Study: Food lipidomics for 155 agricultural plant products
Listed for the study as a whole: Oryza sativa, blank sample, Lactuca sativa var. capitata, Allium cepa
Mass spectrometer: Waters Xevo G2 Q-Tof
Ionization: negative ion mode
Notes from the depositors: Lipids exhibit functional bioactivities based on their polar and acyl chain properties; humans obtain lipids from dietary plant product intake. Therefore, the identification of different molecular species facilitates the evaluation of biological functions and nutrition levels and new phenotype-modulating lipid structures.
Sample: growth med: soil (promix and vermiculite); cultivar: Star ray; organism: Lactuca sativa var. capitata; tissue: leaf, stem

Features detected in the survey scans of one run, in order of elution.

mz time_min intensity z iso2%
180.839 14.01 6.4e2 - -
230.766 14.01 2.1e2 - -
693.453 14.01 2.5e2 - -
276.743 14.01 2.0e2 - -
162.839 14.02 3.2e2 - -
160.845 14.03 5.1e2 - -
168.905 14.03 1.6e2 - -
184.919 14.03 1.6e2 - -
132.870 14.05 6.5e2 - -
695.460 14.05 2.0e2 - -
136.862 14.06 2.6e2 - -
210.951 14.06 6.4e2 - -
160.841 14.06 2.4e2 - -
234.764 14.06 1.6e2 - -
189.858 14.06 2.1e2 - -
671.468 14.06 2.0e2 - -
137.010 14.07 2.0e2 - -
160.845 14.08 4.0e2 - -
252.996 14.08 3.6e2 - -
178.980 14.08 1.9e2 - -
107.025 14.08 1.9e2 - -
203.939 14.08 2.5e2 - -
144.882 14.09 5.0e2 - -
322.714 14.09 2.2e2 - -
174.959 14.09 1.9e2 - -
228.979 14.09 2.3e2 - -
206.973 14.09 1.8e2 - -
136.865 14.10 1.7e2 - -
232.764 14.11 2.2e2 - -
299.003 14.11 2.5e2 - -
182.920 14.12 6.6e2 - -
136.861 14.13 2.4e2 - -
189.862 14.13 1.9e2 - -
276.744 14.13 1.7e2 - -
695.473 14.13 1.5e2 - -
671.472 14.13 2.2e2 - -
228.988 14.14 2.9e2 - -
160.842 14.14 2.8e2 - -
234.765 14.14 2.3e2 - -
187.859 14.14 5.1e2 - -
162.843 14.15 3.6e2 - -
124.053 14.15 1.7e2 - -
146.946 14.16 1.8e2 - -
341.046 14.16 2.2e2 - -
178.976 14.17 3.1e2 - -
206.969 14.17 1.8e2 - -
132.867 14.17 5.2e2 - -
137.007 14.17 1.7e2 - -
189.857 14.18 2.0e2 - -
148.055 14.18 1.6e2 - -
136.865 14.18 2.4e2 - -
219.840 14.19 2.6e2 - -
253.001 14.19 2.1e2 - -
182.920 14.20 6.6e2 - -
295.049 14.20 2.3e2 - -
276.739 14.21 2.6e2 - -
232.761 14.21 1.9e2 - -
210.895 14.21 1.8e2 - -
176.846 14.21 6.5e2 - -
322.722 14.21 2.4e2 - -
141.871 14.21 1.6e2 - -
174.954 14.22 2.0e2 - -
206.975 14.22 1.7e2 - -
132.869 14.23 5.1e2 - -
162.840 14.23 5.1e2 - -
205.933 14.23 2.3e2 - -
136.860 14.23 4.4e2 - -
142.883 14.23 3.4e2 - -
109.038 14.24 4.9e2 - -
178.979 14.24 2.4e2 - -
168.884 14.24 2.3e2 - -
210.950 14.25 5.2e2 - -
232.765 14.25 2.2e2 - -
278.744 14.25 1.9e2 - -
295.041 14.26 3.4e2 - -
166.910 14.26 2.1e2 - -
228.978 14.26 1.7e2 - -
160.842 14.26 4.4e2 - -
137.011 14.26 2.1e2 - -
148.051 14.26 1.7e2 - -
219.846 14.26 1.7e2 - -
109.043 14.26 4.6e2 - -
141.868 14.26 2.8e2 - -
189.856 14.26 2.5e2 - -
184.950 14.27 2.5e2 - -
146.945 14.27 1.5e2 - -
182.955 14.28 3.5e2 - -
106.042 14.28 3.5e2 - -
228.981 14.28 2.6e2 - -
143.867 14.29 2.0e2 - -
142.885 14.29 1.8e2 - -
210.954 14.30 6.2e2 - -
322.717 14.30 2.7e2 - -
206.976 14.30 4.2e2 - -
322.721 14.31 2.0e2 - -
232.769 14.31 1.8e2 - -
176.845 14.31 5.9e2 - -
136.864 14.31 2.9e2 - -
178.979 14.31 2.1e2 - -
320.717 14.32 3.0e2 - -
184.920 14.32 1.7e2 - -
182.922 14.32 6.4e2 - -
168.908 14.32 2.9e2 - -
141.873 14.33 2.2e2 - -
228.979 14.33 1.7e2 - -
324.706 14.33 5.5e2 - -
671.458 14.33 1.6e2 - -
143.865 14.34 2.4e2 - -
189.858 14.35 3.1e2 - -
214.881 14.35 1.9e2 - -
205.935 14.36 4.8e2 - -
320.713 14.36 2.5e2 - -
106.041 14.37 2.5e2 - -
109.041 14.37 5.6e2 - -
322.715 14.37 2.6e2 - -
180.842 14.37 5.1e2 - -
136.860 14.38 1.6e2 - -
252.997 14.38 2.2e2 - -
176.844 14.39 6.3e2 - -
144.882 14.39 1.9e2 - -
324.714 14.39 2.4e2 - -
206.977 14.39 2.1e2 - -
134.032 14.39 2.1e2 - -
141.870 14.40 5.0e2 - -
176.836 14.41 4.1e2 - -
232.766 14.42 2.3e2 - -
132.870 14.43 6.0e2 - -
195.811 14.43 1.9e2 - -
136.863 14.43 3.6e2 - -
210.903 14.44 2.2e2 - -
146.939 14.44 2.2e2 - -
160.842 14.44 5.0e2 - -
176.843 14.44 6.1e2 - -
671.462 14.44 3.0e2 - -
189.857 14.46 3.3e2 - -
256.955 14.47 2.4e2 - -
695.459 14.47 1.6e2 - -
174.955 14.48 2.9e2 - -
